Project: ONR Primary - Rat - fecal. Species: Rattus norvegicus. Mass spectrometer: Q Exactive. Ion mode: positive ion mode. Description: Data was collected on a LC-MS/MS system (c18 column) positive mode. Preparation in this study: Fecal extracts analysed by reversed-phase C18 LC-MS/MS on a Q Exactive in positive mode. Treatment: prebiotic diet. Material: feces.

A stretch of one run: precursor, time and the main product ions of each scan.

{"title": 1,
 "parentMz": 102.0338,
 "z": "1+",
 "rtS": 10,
 "x": [56.965, 71.952, 74.060, 84.960, 97.007],
 "rel": [197, 125, 54, 1000, 112]}

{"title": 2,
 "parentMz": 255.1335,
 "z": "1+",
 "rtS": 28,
 "x": [55.055, 69.034, 70.065, 81.034, 83.049, 84.081, 101.059, 111.044, 126.055, 129.055, 130.086, 154.050, 154.086, 155.081, 195.113, 196.094, 209.129, 210.124, 237.123, 238.072, 238.122, 255.137],
 "rel": [215, 128, 236, 145, 162, 592, 284, 109, 118, 122, 168, 130, 239, 128, 139, 238, 114, 105, 269, 239, 185, 1000]}

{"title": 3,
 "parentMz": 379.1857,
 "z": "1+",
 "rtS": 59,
 "x": [84.081, 155.077, 279.132, 379.187],
 "rel": [100, 76, 113, 1000]}

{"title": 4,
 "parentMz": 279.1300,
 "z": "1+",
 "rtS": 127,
 "x": [50.056, 53.935, 84.081, 116.070, 194.090, 196.918, 240.277, 246.137, 251.139, 261.120, 261.256, 279.132],
 "rel": [64, 62, 135, 72, 61, 73, 65, 67, 68, 66, 76, 1000]}

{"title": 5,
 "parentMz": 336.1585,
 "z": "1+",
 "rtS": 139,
 "x": [70.065, 72.081, 84.081, 86.096, 173.128, 180.103, 210.112, 261.148, 262.152, 290.149, 291.153, 316.189, 336.155],
 "rel": [26, 19, 87, 19, 24, 20, 41, 39, 34, 596, 35, 21, 1000]}

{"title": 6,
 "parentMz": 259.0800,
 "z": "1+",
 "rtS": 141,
 "x": [84.081, 170.071, 188.082, 194.117, 206.092, 214.061, 216.077, 231.089, 232.071, 233.075, 259.082],
 "rel": [18, 17, 146, 9, 6, 20, 20, 5, 124, 7, 1000]}

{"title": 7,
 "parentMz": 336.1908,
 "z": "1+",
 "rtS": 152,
 "x": [55.055, 70.065, 84.081, 98.057, 101.059, 105.092, 112.076, 120.080, 135.055, 143.117, 146.097, 149.071, 174.091, 215.822, 235.107, 246.748, 249.123, 250.126, 300.891, 319.165],
 "rel": [84, 108, 254, 65, 65, 64, 425, 76, 94, 103, 132, 61, 391, 78, 127, 74, 1000, 159, 60, 328]}

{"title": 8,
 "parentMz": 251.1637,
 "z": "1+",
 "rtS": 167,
 "x": [66.004, 70.018, 81.070, 84.081, 129.987, 192.105, 232.929],
 "rel": [878, 830, 995, 930, 922, 1000, 916]}

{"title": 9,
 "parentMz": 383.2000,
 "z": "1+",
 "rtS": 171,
 "x": [84.081, 86.096, 383.206],
 "rel": [104, 65, 1000]}

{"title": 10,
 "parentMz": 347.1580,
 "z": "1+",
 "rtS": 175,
 "x": [84.081, 86.096, 95.955, 147.093, 162.811, 173.128, 204.063, 244.097, 247.144, 347.157],
 "rel": [95, 97, 58, 58, 69, 71, 142, 154, 138, 1000]}

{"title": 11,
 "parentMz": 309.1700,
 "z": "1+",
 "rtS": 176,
 "x": [61.011, 62.891, 70.066, 84.081, 126.091, 134.096, 195.113, 203.019, 210.075, 218.049, 241.220],
 "rel": [365, 366, 515, 816, 1000, 615, 803, 468, 485, 522, 394]}

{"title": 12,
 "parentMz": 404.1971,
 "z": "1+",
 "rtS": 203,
 "x": [84.081, 148.073, 202.083, 327.167],
 "rel": [33, 225, 1000, 218]}

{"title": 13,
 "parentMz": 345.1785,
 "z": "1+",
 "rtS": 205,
 "x": [50.957, 58.905, 72.950, 96.960, 110.842, 190.084, 202.084, 206.118, 228.046, 230.927, 273.168, 327.098, 327.167, 345.180],
 "rel": [42, 51, 51, 60, 65, 394, 144, 86, 74, 66, 86, 70, 1000, 738]}

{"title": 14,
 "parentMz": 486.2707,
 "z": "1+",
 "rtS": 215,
 "x": [84.081, 335.154, 361.187, 446.286, 486.271],
 "rel": [86, 88, 1000, 286, 356]}

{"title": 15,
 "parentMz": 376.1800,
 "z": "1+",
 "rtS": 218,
 "x": [173.133, 213.164, 231.173, 313.146, 330.171, 334.067, 335.062, 335.340, 376.180],
 "rel": [75, 150, 307, 1000, 59, 69, 212, 42, 144]}

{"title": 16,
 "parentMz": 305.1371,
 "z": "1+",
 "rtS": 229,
 "x": [83.086, 95.085, 107.085, 126.092, 137.023, 138.091, 163.075, 177.055, 178.058, 180.102, 189.055, 203.070, 217.122, 259.133, 305.138],
 "rel": [37, 28, 28, 26, 51, 32, 32, 857, 42, 565, 135, 123, 35, 95, 1000]}

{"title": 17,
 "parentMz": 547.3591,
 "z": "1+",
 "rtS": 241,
 "x": [52.918, 220.216, 349.064, 483.227, 547.361],
 "rel": [22, 30, 35, 168, 1000]}

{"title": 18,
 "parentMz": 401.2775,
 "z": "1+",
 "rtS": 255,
 "x": [67.054, 72.081, 81.070, 83.085, 95.085, 96.869, 97.101, 105.070, 107.085, 125.096, 180.074, 251.267, 268.798, 401.278],
 "rel": [71, 81, 76, 67, 65, 54, 102, 84, 60, 73, 68, 64, 65, 1000]}

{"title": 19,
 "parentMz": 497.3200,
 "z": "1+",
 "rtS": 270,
 "x": [50.062, 75.026, 83.082, 92.053, 127.962, 155.839, 177.127, 468.427, 497.327],
 "rel": [45, 509, 46, 61, 48, 58, 58, 62, 1000]}

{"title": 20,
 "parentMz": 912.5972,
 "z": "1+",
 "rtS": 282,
 "x": [431.276, 432.279, 504.312, 505.315],
 "rel": [954, 143, 1000, 107]}

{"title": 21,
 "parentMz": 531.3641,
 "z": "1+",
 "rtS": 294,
 "x": [144.057, 151.908, 210.996, 463.237, 465.326, 465.974, 481.247, 501.517, 531.370],
 "rel": [63, 57, 61, 543, 68, 77, 305, 67, 1000]}

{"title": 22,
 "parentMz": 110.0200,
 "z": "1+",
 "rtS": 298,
 "x": [67.055, 72.937, 77.999, 81.070, 86.006, 87.004, 88.004, 96.009, 97.009],
 "rel": [91, 44, 105, 37, 31, 1000, 105, 114, 57]}

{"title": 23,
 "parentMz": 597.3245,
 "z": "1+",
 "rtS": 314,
 "x": [59.036, 116.070, 162.055, 180.102, 228.102, 313.188, 341.186, 369.181, 392.096, 563.927],
 "rel": [39, 86, 53, 531, 698, 76, 1000, 202, 61, 50]}

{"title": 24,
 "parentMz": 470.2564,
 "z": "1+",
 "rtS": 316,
 "x": [77.022, 429.230, 447.241, 448.245],
 "rel": [48, 299, 1000, 104]}

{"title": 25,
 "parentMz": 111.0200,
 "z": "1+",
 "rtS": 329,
 "x": [55.055, 69.070, 70.942, 70.958, 72.937, 77.999, 79.018, 87.004, 88.004, 89.002, 90.948, 96.009, 97.010],
 "rel": [31, 45, 32, 43, 71, 39, 38, 1000, 521, 94, 36, 44, 292]}

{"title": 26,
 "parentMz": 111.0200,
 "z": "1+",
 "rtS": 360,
 "x": [56.965, 69.070, 70.065, 70.958, 77.999, 83.060, 87.004, 88.004, 89.002, 96.009, 97.009, 98.007, 106.015],
 "rel": [40, 44, 30, 48, 95, 39, 753, 1000, 147, 122, 680, 142, 37]}

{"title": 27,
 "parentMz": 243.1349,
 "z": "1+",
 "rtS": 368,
 "x": [89.914, 243.135],
 "rel": [57, 1000]}

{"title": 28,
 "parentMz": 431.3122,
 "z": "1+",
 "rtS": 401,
 "x": [55.002, 90.977, 158.964, 168.919, 190.210, 202.050, 226.951, 431.313],
 "rel": [24, 364, 194, 34, 28, 34, 156, 1000]}

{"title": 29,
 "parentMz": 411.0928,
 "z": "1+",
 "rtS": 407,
 "x": [54.895, 69.075, 81.915, 149.096, 411.094],
 "rel": [9, 12, 11, 144, 1000]}

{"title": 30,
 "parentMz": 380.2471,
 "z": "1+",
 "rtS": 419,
 "x": [163.968, 174.992, 267.719, 321.210, 339.221, 357.231, 380.248],
 "rel": [66, 74, 70, 386, 805, 328, 1000]}
